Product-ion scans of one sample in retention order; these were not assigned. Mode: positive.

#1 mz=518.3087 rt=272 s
strong (>30%): 360.3236 518.3127
medium (5-30%): 180.9785 458.2889 474.2395
weak (<5%): 100.1089

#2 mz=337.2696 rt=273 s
strong (>30%): 84.0838 214.9866 216.9485 254.1494
medium (5-30%): 127.0848 152.0478 216.9795 236.1121 236.1425 250.1493 279.0894 279.1496 295.1657 295.2128

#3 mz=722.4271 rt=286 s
strong (>30%): 621.3071 722.4236
medium (5-30%): 102.1288
weak (<5%): 509.1829 565.2458

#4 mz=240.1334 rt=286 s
strong (>30%): 85.0406 127.0873 240.1336
medium (5-30%): 149.0212 198.0896 198.1308
weak (<5%): 84.0828 120.0861 156.0647 156.0736 157.9703 164.0765 177.0529 181.0957

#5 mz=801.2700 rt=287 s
strong (>30%): 643.2891 801.2755

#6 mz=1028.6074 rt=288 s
strong (>30%): 621.3069 638.3314
medium (5-30%): 509.1795 565.2466 1028.6074

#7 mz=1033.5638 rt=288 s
strong (>30%): 413.2650 643.2882 1033.5590

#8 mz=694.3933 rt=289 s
strong (>30%): 621.3044 694.3925
medium (5-30%): 74.0989 509.1837 565.2446 579.5363
weak (<5%): 279.1147 335.1743 453.1212

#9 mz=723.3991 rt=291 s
strong (>30%): 102.1285 622.3120
medium (5-30%): 103.1316 621.3005 621.3226
weak (<5%): 60.0859 100.1144 566.2701

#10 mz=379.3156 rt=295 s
strong (>30%): 379.3171
medium (5-30%): 214.9522
weak (<5%): 127.0914 154.9314 196.9435 232.9667 236.1388 250.0809 256.9979 258.9510 258.9772 318.9772 319.0705 337.1984

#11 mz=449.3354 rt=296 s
strong (>30%): 59.0631 449.3346
medium (5-30%): 350.3437
weak (<5%): 350.3623 389.1471

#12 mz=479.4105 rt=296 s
strong (>30%): 88.1131
medium (5-30%): 89.1161

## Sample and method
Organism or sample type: Homo sapiens
This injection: material: plasma
Title: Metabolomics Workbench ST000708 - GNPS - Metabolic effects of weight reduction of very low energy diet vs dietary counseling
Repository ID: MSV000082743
